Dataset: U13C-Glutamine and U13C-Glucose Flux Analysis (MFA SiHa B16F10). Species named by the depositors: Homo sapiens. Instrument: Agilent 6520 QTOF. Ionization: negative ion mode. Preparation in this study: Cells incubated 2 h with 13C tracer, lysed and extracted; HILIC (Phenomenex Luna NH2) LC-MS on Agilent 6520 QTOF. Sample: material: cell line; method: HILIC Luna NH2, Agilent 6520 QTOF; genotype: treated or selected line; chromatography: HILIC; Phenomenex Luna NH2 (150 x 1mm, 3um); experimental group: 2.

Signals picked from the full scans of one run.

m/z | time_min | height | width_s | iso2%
91.023 | 2.52 | 1.7e3 | 11 | -
635.209 | 2.52 | 1.7e3 | 19 | 45
352.854 | 2.52 | 1.6e3 | 9 | -
174.056 | 2.52 | 1.2e3 | 19 | -
261.059 | 2.52 | 1.2e3 | 11 | -
263.003 | 2.52 | 1.2e3 | 19 | -
305.011 | 2.54 | 3.1e3 | 6 | -
167.064 | 2.54 | 2.9e3 | 19 | -
227.031 | 2.54 | 2.3e3 | 43 | -
149.008 | 2.54 | 2.3e3 | 13 | -
364.976 | 2.54 | 2.1e3 | 8 | -
310.900 | 2.54 | 2.1e3 | 6 | -
286.999 | 2.54 | 2.1e3 | 8 | -
212.079 | 2.54 | 2.1e3 | 20 | -
552.344 | 2.54 | 1.9e3 | 19 | -
120.987 | 2.54 | 1.7e3 | 9 | -
940.002 | 2.54 | 1.4e3 | 12 | -
179.056 | 2.54 | 1.3e3 | 18 | -
370.868 | 2.54 | 1.3e3 | 6 | -
409.241 | 2.54 | 1.3e3 | 9 | -
553.342 | 2.54 | 1.3e3 | 14 | -
225.025 | 2.54 | 1.1e3 | 20 | -
646.601 | 2.54 | 1.1e3 | 15 | -
143.108 | 2.54 | 1.1e3 | 30 | -
211.128 | 2.56 | 2.1e3 | 16 | -
283.041 | 2.56 | 2.0e3 | 8 | -
367.239 | 2.56 | 1.5e3 | 24 | -
329.218 | 2.56 | 1.2e3 | 16 | -
958.971 | 2.56 | 1.1e3 | 29 | -
272.103 | 2.57 | 3.0e3 | 11 | -
235.180 | 2.57 | 2.8e3 | 15 | -
125.035 | 2.57 | 2.0e3 | 15 | -
555.345 | 2.59 | 2.0e3 | 14 | -
290.061 | 2.59 | 1.6e3 | 11 | -
580.361 | 2.61 | 3.3e3 | 15 | -
265.159 | 2.61 | 2.7e3 | 9 | -
538.350 | 2.61 | 2.2e3 | 13 | -
564.362 | 2.61 | 1.4e3 | 14 | -
492.344 | 2.62 | 2.6e3 | 14 | -
997.014 | 2.62 | 2.3e3 | 32 | -
557.350 | 2.62 | 1.9e3 | 17 | 54
134.046 | 2.62 | 1.9e3 | 20 | -
146.027 | 2.62 | 1.5e3 | 7 | -
1041.046 | 2.62 | 1.3e3 | 9 | -
317.103 | 2.62 | 1.2e3 | 15 | -
582.369 | 2.64 | 2.9e3 | 14 | -
293.054 | 2.64 | 2.8e3 | 20 | -
557.354 | 2.64 | 2.2e3 | 13 | 46
494.348 | 2.64 | 1.9e3 | 10 | -
556.335 | 2.64 | 1.6e3 | 15 | -
540.352 | 2.64 | 1.2e3 | 8 | -
171.138 | 2.64 | 1.1e3 | 90 | -
583.371 | 2.66 | 2.4e3 | 15 | 43
451.147 | 2.66 | 1.5e3 | 15 | -
944.938 | 2.66 | 1.3e3 | 20 | -
568.364 | 2.66 | 1.2e3 | 15 | -
566.378 | 2.67 | 2.5e3 | 15 | -
567.373 | 2.67 | 1.3e3 | 17 | -
994.937 | 2.69 | 1.5e3 | 21 | -
285.044 | 2.71 | 2.4e3 | 7 | -
325.030 | 2.71 | 1.7e3 | 47 | -
364.981 | 2.71 | 1.3e3 | 9 | -
731.530 | 2.72 | 1.1e3 | 9 | -
291.071 | 2.74 | 1.4e3 | 8 | -
208.071 | 2.76 | 2.2e3 | 58 | -
258.921 | 2.77 | 1.8e3 | 26 | -
194.936 | 2.77 | 1.2e3 | 9 | -
336.898 | 2.79 | 2.0e3 | 30 | -
112.051 | 2.79 | 1.6e3 | 41 | -
174.054 | 2.79 | 1.1e3 | 16 | -
281.054 | 2.81 | 2.5e3 | 54 | -
465.164 | 2.82 | 1.5e3 | 13 | -
227.083 | 2.82 | 1.2e3 | 13 | -
413.123 | 2.82 | 1.2e3 | 15 | -
361.006 | 2.84 | 2.4e3 | 50 | -
366.028 | 2.84 | 1.9e3 | 28 | -
419.150 | 2.84 | 1.3e3 | 22 | -
439.147 | 2.86 | 1.7e3 | 29 | -
287.003 | 2.86 | 1.5e3 | 17 | -
255.088 | 2.87 | 1.5e3 | 65 | -
376.147 | 2.87 | 1.4e3 | 13 | -
305.013 | 2.91 | 2.1e3 | 13 | -
588.439 | 2.91 | 1.8e3 | 17 | -
290.058 | 2.91 | 1.4e3 | 21 | -
247.044 | 2.91 | 1.4e3 | 19 | -
433.135 | 2.94 | 2.1e3 | 8 | -
659.511 | 2.94 | 1.3e3 | 20 | -
473.282 | 2.96 | 3.0e3 | 13 | -
736.539 | 2.96 | 2.0e3 | 23 | -
465.167 | 2.96 | 1.5e3 | 22 | -
745.547 | 2.96 | 1.3e3 | 23 | -
377.270 | 2.96 | 1.2e3 | 9 | -
720.535 | 2.96 | 1.0e3 | 16 | -
775.571 | 2.97 | 1.9e3 | 21 | -
177.040 | 2.97 | 1.5e3 | 22 | -
345.122 | 2.97 | 1.4e3 | 19 | -
349.241 | 2.97 | 1.1e3 | 8 | -
871.527 | 2.99 | 3.3e3 | 19 | 55
841.509 | 2.99 | 2.5e3 | 18 | -
844.518 | 2.99 | 1.5e3 | 20 | -
433.140 | 3.01 | 1.6e3 | 10 | -
222.050 | 3.01 | 1.6e3 | 56 | -
774.573 | 3.02 | 2.6e3 | 25 | -
817.503 | 3.02 | 2.3e3 | 21 | -
685.528 | 3.02 | 2.0e3 | 22 | -
843.520 | 3.02 | 1.7e3 | 25 | -
351.219 | 3.02 | 1.4e3 | 16 | -
253.021 | 3.02 | 1.1e3 | 21 | -
746.549 | 3.04 | 1.9e3 | 18 | -
425.254 | 3.04 | 1.5e3 | 17 | -
335.226 | 3.04 | 1.5e3 | 12 | -
475.132 | 3.04 | 1.2e3 | 25 | -
321.209 | 3.06 | 2.2e3 | 16 | -
307.192 | 3.06 | 1.7e3 | 16 | -
281.105 | 3.07 | 2.1e3 | 21 | -
337.205 | 3.07 | 1.9e3 | 20 | -
791.489 | 3.07 | 1.8e3 | 14 | -
686.530 | 3.07 | 1.3e3 | 19 | -
381.226 | 3.09 | 2.3e3 | 11 | -
482.126 | 3.09 | 1.3e3 | 53 | -
468.307 | 3.09 | 1.2e3 | 14 | -
258.919 | 3.09 | 1.1e3 | 13 | -
177.041 | 3.11 | 1.6e3 | 8 | -
367.211 | 3.11 | 1.5e3 | 17 | -
845.529 | 3.11 | 1.5e3 | 23 | 66
839.537 | 3.11 | 1.5e3 | 6 | -
793.500 | 3.12 | 2.8e3 | 8 | -
263.097 | 3.12 | 2.5e3 | 51 | -
250.145 | 3.12 | 1.7e3 | 17 | -
259.114 | 3.12 | 1.5e3 | 7 | -
397.227 | 3.12 | 1.1e3 | 9 | -
795.518 | 3.14 | 2.4e3 | 36 | -
526.293 | 3.14 | 1.6e3 | 18 | -
199.090 | 3.14 | 1.3e3 | 18 | -
348.133 | 3.14 | 1.2e3 | 16 | -
441.252 | 3.14 | 1.2e3 | 19 | -
527.300 | 3.14 | 1.1e3 | 9 | -
377.234 | 3.14 | 1.1e3 | 7 | -
323.189 | 3.14 | 1.0e3 | 9 | -
309.174 | 3.16 | 3.0e3 | 18 | -
463.291 | 3.16 | 1.9e3 | 20 | -
524.278 | 3.16 | 1.8e3 | 18 | -
847.543 | 3.16 | 1.2e3 | 23 | -
836.545 | 3.16 | 1.1e3 | 18 | -
529.304 | 3.16 | 1.1e3 | 14 | -
353.192 | 3.17 | 2.2e3 | 8 | -
290.055 | 3.17 | 1.6e3 | 15 | -
566.204 | 3.17 | 1.6e3 | 31 | -
397.223 | 3.17 | 1.6e3 | 13 | -
825.540 | 3.19 | 3.2e3 | 26 | -
749.558 | 3.19 | 2.9e3 | 24 | -
567.199 | 3.19 | 2.5e3 | 26 | -
793.506 | 3.19 | 2.1e3 | 26 | -
281.107 | 3.19 | 2.1e3 | 33 | -
462.300 | 3.19 | 1.7e3 | 21 | -
662.841 | 3.19 | 1.4e3 | 16 | -
602.453 | 3.19 | 1.1e3 | 18 | -
483.121 | 3.21 | 2.0e3 | 65 | -
660.844 | 3.21 | 1.9e3 | 17 | -
366.029 | 3.21 | 1.8e3 | 80 | -
673.524 | 3.21 | 1.2e3 | 15 | -
478.296 | 3.22 | 2.7e3 | 18 | -
437.273 | 3.22 | 1.3e3 | 20 | -
368.027 | 3.22 | 1.2e3 | 61 | -
220.052 | 3.24 | 3.1e3 | 110 | -
349.205 | 3.24 | 2.4e3 | 15 | -
279.162 | 3.24 | 2.0e3 | 18 | -
501.278 | 3.24 | 1.6e3 | 11 | -
315.119 | 3.24 | 1.2e3 | 27 | -
399.116 | 3.26 | 2.2e3 | 70 | -
419.152 | 3.26 | 1.4e3 | 22 | -
315.122 | 3.26 | 1.2e3 | 13 | -
775.564 | 3.27 | 1.4e3 | 6 | -
479.298 | 3.27 | 1.4e3 | 20 | -
746.519 | 3.27 | 1.3e3 | 4 | -
368.115 | 3.29 | 2.8e3 | 81 | -
824.540 | 3.29 | 2.7e3 | 26 | -
796.521 | 3.29 | 1.8e3 | 28 | -
477.102 | 3.29 | 1.5e3 | 56 | -
452.274 | 3.29 | 1.3e3 | 17 | -
275.106 | 3.31 | 1.6e3 | 94 | -
152.001 | 3.32 | 3.0e3 | 51 | -
371.143 | 3.32 | 2.3e3 | 23 | -
120.987 | 3.34 | 2.5e3 | 63 | -
404.142 | 3.34 | 2.1e3 | 50 | -
797.532 | 3.34 | 1.9e3 | 44 | -
323.020 | 3.34 | 1.4e3 | 37 | -
403.138 | 3.34 | 1.0e3 | 37 | -
366.109 | 3.36 | 3.4e3 | 45 | -
227.031 | 3.36 | 2.1e3 | 45 | -
225.075 | 3.36 | 1.1e3 | 39 | -
364.977 | 3.39 | 2.6e3 | 54 | -
413.122 | 3.39 | 1.6e3 | 32 | -
553.190 | 3.39 | 1.4e3 | 30 | -
298.151 | 3.39 | 1.1e3 | 6 | -
801.545 | 3.39 | 1.1e3 | 27 | -
382.988 | 3.39 | 1.1e3 | 48 | -
350.148 | 3.39 | 1.1e3 | 20 | -
371.148 | 3.41 | 2.7e3 | 63 | -
775.547 | 3.41 | 2.7e3 | 7 | -
345.128 | 3.41 | 2.3e3 | 40 | -
799.537 | 3.41 | 1.8e3 | 43 | -
419.149 | 3.41 | 1.5e3 | 13 | -
292.893 | 3.41 | 1.3e3 | 13 | -
642.485 | 3.44 | 1.8e3 | 28 | -
769.568 | 3.44 | 1.7e3 | 14 | -
183.014 | 3.44 | 1.5e3 | 24 | -
313.169 | 3.44 | 1.2e3 | 6 | -
237.114 | 3.46 | 1.2e3 | 9 | -
141.017 | 3.46 | 1.2e3 | 40 | -
287.000 | 3.47 | 3.2e3 | 42 | -
772.520 | 3.47 | 2.9e3 | 25 | -
767.586 | 3.47 | 2.9e3 | 33 | -
245.090 | 3.47 | 1.7e3 | 7 | -
85.030 | 3.47 | 1.2e3 | 65 | -
800.545 | 3.47 | 1.1e3 | 25 | -
151.060 | 3.49 | 1.8e3 | 69 | -
654.459 | 3.49 | 1.1e3 | 18 | -
638.451 | 3.51 | 1.6e3 | 23 | -
286.103 | 3.51 | 1.4e3 | 43 | -
156.077 | 3.51 | 1.3e3 | 61 | -
134.046 | 3.51 | 1.1e3 | 25 | -
275.164 | 3.51 | 1.1e3 | 10 | -
370.135 | 3.51 | 1.1e3 | 13 | -
651.459 | 3.52 | 1.8e3 | 19 | -
652.462 | 3.52 | 1.4e3 | 21 | -
701.540 | 3.52 | 1.2e3 | 19 | -
282.031 | 3.52 | 1.1e3 | 9 | -
726.512 | 3.54 | 3.3e3 | 26 | -
210.085 | 3.54 | 1.3e3 | 20 | -
807.584 | 3.54 | 1.1e3 | 17 | -
146.028 | 3.56 | 2.4e3 | 125 | -
404.141 | 3.56 | 1.8e3 | 13 | -
729.523 | 3.56 | 1.8e3 | 40 | -
283.088 | 3.56 | 1.7e3 | 30 | -
696.480 | 3.56 | 1.2e3 | 21 | -
703.496 | 3.57 | 1.4e3 | 18 | -
186.085 | 3.57 | 1.1e3 | 11 | -
217.036 | 3.59 | 2.9e3 | 46 | -
693.473 | 3.59 | 2.6e3 | 18 | -
739.524 | 3.59 | 2.6e3 | 41 | -
398.123 | 3.59 | 1.1e3 | 35 | -
689.545 | 3.59 | 1.0e3 | 24 | -
728.520 | 3.61 | 2.1e3 | 40 | -
789.548 | 3.61 | 1.4e3 | 50 | -
305.014 | 3.62 | 3.2e3 | 12 | -
727.516 | 3.62 | 2.5e3 | 41 | -
366.108 | 3.62 | 2.3e3 | 36 | -
465.304 | 3.64 | 1.5e3 | 8 | -
121.029 | 3.64 | 1.5e3 | 23 | -
792.556 | 3.64 | 1.5e3 | 33 | -
718.485 | 3.64 | 1.4e3 | 29 | -
308.191 | 3.64 | 1.3e3 | 14 | -
790.543 | 3.64 | 1.2e3 | 35 | -
679.489 | 3.66 | 3.1e3 | 20 | -
788.547 | 3.66 | 2.2e3 | 48 | -
730.524 | 3.66 | 1.5e3 | 36 | -
120.039 | 3.66 | 1.3e3 | 6 | -
201.022 | 3.66 | 1.1e3 | 17 | -
833.654 | 3.67 | 3.4e3 | 27 | -
513.316 | 3.67 | 3.3e3 | 19 | -
263.100 | 3.67 | 1.2e3 | 5 | -
515.326 | 3.69 | 1.5e3 | 19 | -
404.138 | 3.69 | 1.5e3 | 19 | -
707.492 | 3.69 | 1.4e3 | 16 | -
61.989 | 3.69 | 1.3e3 | 25 | -
469.113 | 3.69 | 1.2e3 | 49 | -
358.241 | 3.69 | 1.2e3 | 16 | -
308.188 | 3.71 | 1.6e3 | 12 | -
309.277 | 3.71 | 1.5e3 | 13 | -
680.490 | 3.72 | 1.8e3 | 22 | -
286.102 | 3.72 | 1.5e3 | 42 | -
195.068 | 3.72 | 1.5e3 | 18 | -
305.245 | 3.72 | 1.2e3 | 22 | -
328.235 | 3.74 | 3.1e3 | 19 | -
470.349 | 3.74 | 2.6e3 | 21 | -
502.296 | 3.74 | 1.3e3 | 29 | -
735.527 | 3.74 | 1.3e3 | 38 | -
489.312 | 3.74 | 1.1e3 | 22 | -
483.129 | 3.74 | 1.1e3 | 6 | -
230.996 | 3.76 | 2.4e3 | 19 | -
740.540 | 3.76 | 1.5e3 | 24 | 57
170.078 | 3.76 | 1.2e3 | 60 | -
841.568 | 3.77 | 2.3e3 | 31 | -
691.492 | 3.77 | 2.1e3 | 26 | 100
734.524 | 3.77 | 1.6e3 | 7 | -
339.324 | 3.77 | 1.1e3 | 8 | -
301.216 | 3.79 | 3.2e3 | 18 | -
311.293 | 3.79 | 1.8e3 | 22 | -
377.232 | 3.79 | 1.7e3 | 17 | -
271.228 | 3.81 | 2.7e3 | 26 | -
495.344 | 3.81 | 1.8e3 | 23 | -
843.571 | 3.81 | 1.2e3 | 36 | -
335.142 | 3.81 | 1.1e3 | 10 | -
457.312 | 3.81 | 1.0e3 | 13 | -
407.154 | 3.82 | 1.5e3 | 24 | -
471.348 | 3.82 | 1.1e3 | 16 | -
838.561 | 3.84 | 2.8e3 | 33 | -
242.078 | 3.84 | 2.2e3 | 17 | -
291.056 | 3.84 | 1.1e3 | 6 | -
189.004 | 3.84 | 1.0e3 | 15 | -
463.324 | 3.86 | 1.9e3 | 24 | -
707.502 | 3.86 | 1.7e3 | 8 | -
732.528 | 3.86 | 1.2e3 | 28 | -
60.045 | 3.86 | 1.2e3 | 61 | -
227.098 | 3.87 | 3.1e3 | 56 | -
299.138 | 3.87 | 2.9e3 | 49 | -
442.318 | 3.87 | 2.3e3 | 23 | -
737.509 | 3.87 | 2.2e3 | 17 | -
380.248 | 3.87 | 1.6e3 | 22 | -
767.567 | 3.87 | 1.5e3 | 11 | -
285.045 | 3.87 | 1.4e3 | 5 | -
693.498 | 3.87 | 1.4e3 | 16 | -
275.200 | 3.87 | 1.2e3 | 13 | -
251.201 | 3.89 | 2.1e3 | 21 | -
465.311 | 3.89 | 2.0e3 | 21 | -
277.216 | 3.89 | 1.8e3 | 21 | -
728.530 | 3.89 | 1.7e3 | 17 | -
734.533 | 3.89 | 1.4e3 | 30 | -
817.564 | 3.89 | 1.4e3 | 30 | -
120.041 | 3.91 | 1.7e3 | 73 | -
909.628 | 3.91 | 1.3e3 | 16 | -
744.515 | 3.91 | 1.2e3 | 14 | -
263.259 | 3.92 | 2.2e3 | 21 | -
842.572 | 3.92 | 1.6e3 | 36 | -
566.215 | 3.92 | 1.1e3 | 24 | -
101.024 | 3.94 | 1.5e3 | 42 | -
814.556 | 3.94 | 1.3e3 | 32 | -
399.218 | 3.94 | 1.2e3 | 16 | -
259.245 | 3.96 | 3.2e3 | 22 | -
248.974 | 3.96 | 2.9e3 | 9 | -
249.185 | 3.96 | 2.4e3 | 27 | -
766.555 | 3.96 | 1.6e3 | 6 | -
152.033 | 3.96 | 1.1e3 | 10 | -
260.249 | 3.96 | 1.0e3 | 14 | -
113.025 | 3.97 | 3.2e3 | 88 | -
214.096 | 3.97 | 2.8e3 | 48 | -
131.042 | 3.97 | 2.3e3 | 48 | -
731.528 | 3.97 | 1.6e3 | 44 | -
440.307 | 3.97 | 1.3e3 | 18 | -
839.567 | 3.97 | 1.2e3 | 19 | -
353.214 | 3.97 | 1.1e3 | 5 | -
199.078 | 3.99 | 1.5e3 | 28 | -
840.562 | 3.99 | 1.4e3 | 37 | -
569.210 | 3.99 | 1.3e3 | 44 | -
320.147 | 3.99 | 1.1e3 | 23 | -
765.553 | 4.01 | 2.6e3 | 11 | -
435.294 | 4.01 | 2.0e3 | 21 | -
439.296 | 4.01 | 1.8e3 | 23 | -
226.019 | 4.01 | 1.7e3 | 10 | -
483.320 | 4.01 | 1.6e3 | 21 | -
265.265 | 4.01 | 1.6e3 | 23 | -
227.030 | 4.01 | 1.5e3 | 32 | -
284.166 | 4.01 | 1.2e3 | 17 | -
499.371 | 4.01 | 1.2e3 | 20 | -
143.034 | 4.02 | 1.8e3 | 66 | -
558.211 | 4.04 | 2.6e3 | 75 | -
277.079 | 4.04 | 2.3e3 | 10 | -
285.044 | 4.04 | 1.7e3 | 22 | -
572.218 | 4.06 | 1.8e3 | 36 | -
226.074 | 4.06 | 1.7e3 | 38 | -
343.219 | 4.06 | 1.5e3 | 8 | -
732.514 | 4.06 | 1.4e3 | 22 | -
367.357 | 4.06 | 1.2e3 | 34 | -
376.145 | 4.07 | 2.7e3 | 66 | -
290.047 | 4.07 | 2.6e3 | 11 | -
435.290 | 4.07 | 1.4e3 | 12 | -
331.268 | 4.07 | 1.3e3 | 15 | -
131.194 | 4.07 | 1.3e3 | 41 | -
148.050 | 4.07 | 1.2e3 | 37 | -
225.072 | 4.07 | 1.2e3 | 9 | -
482.172 | 4.09 | 2.6e3 | 27 | -
733.531 | 4.09 | 2.3e3 | 25 | -
708.519 | 4.09 | 2.0e3 | 30 | -
563.221 | 4.09 | 1.3e3 | 11 | -
738.510 | 4.09 | 1.2e3 | 13 | -
203.001 | 4.09 | 1.1e3 | 22 | -
560.218 | 4.09 | 1.0e3 | 37 | -
186.085 | 4.11 | 2.0e3 | 53 | -
404.139 | 4.11 | 1.9e3 | 11 | -
403.138 | 4.11 | 1.3e3 | 25 | -
896.584 | 4.11 | 1.1e3 | 5 | -
822.568 | 4.11 | 1.0e3 | 16 | -
353.050 | 4.12 | 1.8e3 | 20 | -
270.214 | 4.12 | 1.3e3 | 5 | -
240.078 | 4.12 | 1.2e3 | 10 | -
222.049 | 4.12 | 1.1e3 | 21 | -
419.156 | 4.12 | 1.1e3 | 16 | -
413.282 | 4.12 | 1.0e3 | 18 | -
707.519 | 4.14 | 3.1e3 | 28 | -
356.174 | 4.14 | 2.7e3 | 39 | -
475.134 | 4.14 | 2.0e3 | 76 | -
867.567 | 4.14 | 1.9e3 | 45 | -
767.553 | 4.14 | 1.7e3 | 14 | -
447.133 | 4.14 | 1.6e3 | 7 | -
226.019 | 4.14 | 1.4e3 | 8 | -
420.150 | 4.14 | 1.2e3 | 25 | -
91.032 | 4.16 | 2.0e3 | 46 | -
182.074 | 4.16 | 2.0e3 | 48 | -
122.044 | 4.16 | 1.6e3 | 43 | -
